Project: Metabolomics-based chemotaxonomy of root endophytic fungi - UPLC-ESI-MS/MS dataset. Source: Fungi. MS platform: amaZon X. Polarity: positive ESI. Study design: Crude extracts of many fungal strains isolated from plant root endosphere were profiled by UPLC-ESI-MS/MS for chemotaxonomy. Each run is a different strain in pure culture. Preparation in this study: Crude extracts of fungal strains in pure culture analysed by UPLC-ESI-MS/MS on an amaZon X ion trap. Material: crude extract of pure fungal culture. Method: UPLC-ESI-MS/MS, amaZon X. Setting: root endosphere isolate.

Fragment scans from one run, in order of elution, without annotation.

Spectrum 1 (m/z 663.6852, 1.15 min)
M/Z | height
---: | ---:
336.243 | 45
354.209 | 58
409.376 | 51
495.089 | 173
496.224 | 84
549.121 | 48
551.288 | 1000
552.319 | 596
554.741 | 50
590.616 | 59
597.246 | 47
604.999 | 105
607.334 | 754
608.292 | 189
615.522 | 62
618.779 | 55
625.968 | 123
631.591 | 49

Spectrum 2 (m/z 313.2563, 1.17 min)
M/Z | height
---: | ---:
111.116 | 266
146.928 | 434
165.115 | 934
169.116 | 708
174.209 | 835
185.147 | 265
215.132 | 335
225.210 | 329
237.101 | 629
251.991 | 462
255.215 | 318
255.991 | 406
257.122 | 505
266.116 | 266
277.209 | 497
295.235 | 782
296.928 | 375
297.335 | 1000

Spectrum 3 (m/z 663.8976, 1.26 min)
M/Z | height
---: | ---:
333.974 | 80
334.995 | 89
474.678 | 79
495.237 | 333
496.081 | 102
496.266 | 119
547.240 | 65
549.252 | 106
551.292 | 593
552.218 | 334
552.646 | 115
556.428 | 64
607.281 | 1000
607.742 | 93
608.303 | 314
618.705 | 60
644.312 | 100
645.523 | 64

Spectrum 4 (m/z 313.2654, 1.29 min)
M/Z | height
---: | ---:
109.056 | 366
127.147 | 412
137.115 | 413
169.084 | 485
183.178 | 421
199.022 | 377
211.959 | 400
215.897 | 803
219.210 | 1000
225.209 | 340
231.147 | 470
235.116 | 455
257.184 | 328
266.022 | 471
283.116 | 808
294.066 | 415
295.087 | 509
296.292 | 598

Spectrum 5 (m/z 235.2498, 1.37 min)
M/Z | height
---: | ---:
139.014 | 408
142.082 | 234
144.041 | 434
156.898 | 213
159.117 | 905
165.116 | 240
174.120 | 342
174.997 | 740
176.110 | 291
179.145 | 469
185.116 | 523
189.101 | 1000
191.042 | 954
193.084 | 489
203.036 | 900
205.149 | 300
217.056 | 553
220.991 | 311

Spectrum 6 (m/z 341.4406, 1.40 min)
M/Z | height
---: | ---:
107.866 | 239
137.084 | 275
151.991 | 588
157.022 | 270
226.959 | 186
233.209 | 240
255.053 | 378
282.024 | 287
296.179 | 836
297.237 | 1000
299.022 | 209
299.959 | 602
309.929 | 337
311.147 | 221
321.928 | 201
322.204 | 288
322.928 | 599
325.147 | 205

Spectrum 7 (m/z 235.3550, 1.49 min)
M/Z | height
---: | ---:
105.022 | 406
119.140 | 235
131.081 | 260
140.990 | 248
144.068 | 342
147.113 | 830
148.147 | 214
157.000 | 346
158.992 | 500
175.034 | 314
176.018 | 288
178.928 | 422
189.106 | 998
189.866 | 303
191.087 | 803
193.084 | 258
203.024 | 1000
216.084 | 189

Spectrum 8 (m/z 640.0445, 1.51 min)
M/Z | height
---: | ---:
196.069 | 683
214.122 | 629
301.117 | 531
327.834 | 372
427.280 | 1000
463.866 | 372
506.866 | 461
508.053 | 506
525.773 | 514
527.278 | 373
545.303 | 649
556.869 | 424
559.492 | 811
563.459 | 452
570.459 | 489
585.040 | 422
591.991 | 939
623.090 | 622

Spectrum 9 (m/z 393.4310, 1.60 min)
M/Z | height
---: | ---:
157.019 | 197
159.098 | 218
194.041 | 190
198.990 | 221
211.122 | 218
214.084 | 222
227.026 | 203
251.088 | 232
266.303 | 171
268.176 | 1000
269.091 | 596
291.156 | 402
307.210 | 281
350.990 | 223
364.372 | 374
371.061 | 242
373.346 | 263
376.243 | 170

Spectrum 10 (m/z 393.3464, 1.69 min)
M/Z | height
---: | ---:
164.897 | 100
183.078 | 160
195.028 | 133
212.990 | 129
262.053 | 155
268.124 | 1000
269.093 | 164
283.204 | 127
291.085 | 116
335.275 | 322
352.147 | 190
359.084 | 99
364.116 | 104
369.735 | 228
374.773 | 125
375.352 | 110
376.193 | 250
377.366 | 157

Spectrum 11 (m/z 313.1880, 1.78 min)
M/Z | height
---: | ---:
123.147 | 187
125.022 | 207
135.022 | 451
163.147 | 196
223.992 | 347
226.991 | 333
235.959 | 249
244.178 | 1000
253.115 | 186
254.084 | 152
255.116 | 305
255.865 | 280
258.272 | 259
266.740 | 216
267.254 | 384
269.050 | 179
279.334 | 175
296.178 | 281

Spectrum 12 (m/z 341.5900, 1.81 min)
M/Z | height
---: | ---:
177.116 | 403
183.085 | 328
185.116 | 569
204.022 | 317
245.180 | 673
249.022 | 368
251.991 | 277
267.928 | 361
273.303 | 491
279.054 | 1000
285.133 | 573
286.266 | 404
297.241 | 317
300.025 | 420
322.240 | 381
323.209 | 424
324.022 | 535
325.303 | 392

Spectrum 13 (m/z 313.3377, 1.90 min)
M/Z | height
---: | ---:
107.147 | 398
109.057 | 1000
122.991 | 888
145.054 | 772
210.991 | 706
212.022 | 411
227.084 | 860
257.272 | 527
269.116 | 339
277.267 | 127
279.960 | 755
281.021 | 133
282.896 | 603
294.928 | 619
295.225 | 162
296.304 | 941
299.913 | 908
311.210 | 615

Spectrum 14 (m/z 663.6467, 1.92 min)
M/Z | height
---: | ---:
336.250 | 90
475.772 | 96
495.243 | 423
496.161 | 223
549.256 | 146
551.238 | 961
552.015 | 145
552.227 | 315
570.365 | 80
598.866 | 80
607.309 | 1000
608.332 | 583
609.196 | 114
616.772 | 110
627.056 | 174
633.272 | 133
644.474 | 104
651.584 | 89

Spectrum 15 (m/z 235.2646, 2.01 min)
M/Z | height
---: | ---:
115.147 | 185
131.131 | 409
142.022 | 524
147.125 | 268
151.167 | 162
156.986 | 457
158.988 | 797
161.178 | 210
175.075 | 1000
188.053 | 237
189.081 | 507
191.117 | 640
193.053 | 152
202.937 | 202
203.087 | 179
205.182 | 177
207.087 | 351
217.058 | 662

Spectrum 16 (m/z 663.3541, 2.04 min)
M/Z | height
---: | ---:
334.116 | 106
336.117 | 209
337.022 | 106
420.147 | 149
449.291 | 204
495.173 | 497
496.253 | 365
505.397 | 91
549.224 | 120
550.366 | 94
551.231 | 1000
551.409 | 263
552.326 | 280
607.319 | 906
607.618 | 176
608.316 | 375
615.272 | 133
626.085 | 163

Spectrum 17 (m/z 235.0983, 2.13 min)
M/Z | height
---: | ---:
135.084 | 150
147.024 | 307
147.136 | 101
149.053 | 302
157.061 | 730
159.099 | 1000
161.116 | 116
171.959 | 196
175.082 | 678
175.955 | 135
176.154 | 150
185.027 | 545
189.105 | 944
191.105 | 420
192.897 | 103
203.073 | 297
207.122 | 182
216.962 | 189

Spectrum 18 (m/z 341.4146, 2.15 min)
M/Z | height
---: | ---:
120.991 | 528
124.113 | 393
137.084 | 367
138.053 | 246
152.084 | 686
220.241 | 209
266.202 | 472
281.120 | 214
282.272 | 382
285.272 | 1000
294.897 | 310
295.121 | 464
298.991 | 216
305.053 | 584
311.197 | 432
324.022 | 204
325.031 | 294
329.115 | 455

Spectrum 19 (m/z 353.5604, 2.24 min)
M/Z | height
---: | ---:
164.807 | 187
203.834 | 206
214.906 | 350
215.042 | 181
234.178 | 295
284.924 | 1000
290.961 | 242
291.991 | 374
308.117 | 219
310.836 | 201
321.040 | 331
333.896 | 509
334.054 | 282
335.013 | 436
336.054 | 379
336.274 | 350
336.912 | 158
337.151 | 282

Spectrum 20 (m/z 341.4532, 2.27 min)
M/Z | height
---: | ---:
123.053 | 582
163.209 | 608
193.114 | 174
227.022 | 354
229.181 | 514
241.147 | 446
241.804 | 419
265.147 | 244
271.928 | 1000
278.085 | 291
280.085 | 664
282.116 | 287
312.182 | 926
323.118 | 212
324.698 | 745
324.952 | 221
325.708 | 264
328.021 | 466

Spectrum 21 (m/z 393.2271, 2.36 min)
M/Z | height
---: | ---:
195.053 | 347
226.900 | 676
240.147 | 425
249.132 | 384
261.933 | 295
267.084 | 595
268.112 | 912
269.092 | 1000
272.928 | 513
354.866 | 303
365.026 | 316
365.866 | 374
371.818 | 309
375.069 | 334
376.930 | 280
377.936 | 442
378.186 | 318
389.116 | 304

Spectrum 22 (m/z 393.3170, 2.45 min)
M/Z | height
---: | ---:
211.022 | 282
241.116 | 307
251.194 | 271
261.959 | 302
268.056 | 1000
269.098 | 665
281.991 | 423
297.209 | 246
334.999 | 366
344.053 | 317
356.116 | 421
361.174 | 555
369.116 | 371
371.303 | 281
373.898 | 327
374.177 | 261
377.305 | 263
379.147 | 280

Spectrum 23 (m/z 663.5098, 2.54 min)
M/Z | height
---: | ---:
224.897 | 70
335.147 | 74
349.053 | 61
495.168 | 245
496.180 | 140
544.803 | 69
549.161 | 127
549.371 | 71
551.201 | 554
551.370 | 138
552.333 | 181
553.184 | 106
604.053 | 86
607.314 | 1000
608.325 | 217
621.745 | 107
644.319 | 78
646.026 | 95

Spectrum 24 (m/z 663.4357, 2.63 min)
M/Z | height
---: | ---:
331.972 | 93
334.082 | 128
336.053 | 153
367.664 | 104
398.459 | 96
495.192 | 187
495.393 | 127
496.149 | 172
496.368 | 185
498.832 | 95
551.266 | 1000
552.284 | 499
607.305 | 914
607.696 | 98
608.234 | 232
614.835 | 133
615.948 | 182
618.306 | 81

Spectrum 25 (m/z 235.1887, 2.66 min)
M/Z | height
---: | ---:
131.085 | 165
134.980 | 128
139.015 | 361
141.053 | 107
147.141 | 192
157.109 | 278
159.106 | 1000
163.084 | 256
164.988 | 256
174.933 | 181
176.059 | 113
185.115 | 447
189.071 | 767
191.033 | 340
191.207 | 133
193.131 | 157
203.024 | 414
216.053 | 110

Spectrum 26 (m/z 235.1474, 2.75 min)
M/Z | height
---: | ---:
119.153 | 201
131.095 | 277
139.029 | 238
141.055 | 255
143.929 | 129
147.053 | 98
148.991 | 161
157.061 | 554
159.046 | 756
161.084 | 277
175.017 | 164
175.962 | 270
184.961 | 134
189.160 | 1000
191.122 | 754
203.116 | 332
215.084 | 107
217.088 | 176

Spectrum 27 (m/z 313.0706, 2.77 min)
M/Z | height
---: | ---:
115.053 | 364
145.085 | 210
177.209 | 336
215.178 | 201
223.085 | 413
224.897 | 568
227.090 | 1000
228.242 | 344
230.959 | 505
237.174 | 760
238.922 | 466
253.117 | 227
257.240 | 387
266.928 | 269
280.803 | 277
296.115 | 211
297.153 | 271
299.991 | 551

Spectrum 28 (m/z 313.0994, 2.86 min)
M/Z | height
---: | ---:
117.074 | 465
137.136 | 568
185.022 | 822
223.178 | 386
237.053 | 565
238.121 | 391
243.115 | 469
251.843 | 441
253.241 | 541
253.834 | 1000
255.866 | 591
276.027 | 786
279.928 | 627
283.115 | 385
294.022 | 299
294.212 | 856
295.054 | 346
295.310 | 305

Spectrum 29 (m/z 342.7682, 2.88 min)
M/Z | height
---: | ---:
109.115 | 183
111.146 | 187
151.119 | 180
199.027 | 485
230.948 | 194
235.995 | 430
251.097 | 241
281.116 | 197
285.223 | 264
294.741 | 411
297.272 | 200
300.960 | 1000
303.303 | 171
311.241 | 321
320.960 | 224
323.086 | 232
325.258 | 601
330.022 | 287

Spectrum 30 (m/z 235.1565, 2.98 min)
M/Z | height
---: | ---:
131.053 | 270
133.069 | 222
139.068 | 184
141.080 | 157
144.122 | 184
147.071 | 477
151.080 | 358
157.075 | 581
158.966 | 241
159.133 | 232
175.053 | 667
176.990 | 151
185.201 | 1000
189.102 | 660
191.140 | 422
193.027 | 132
203.048 | 371
217.045 | 459
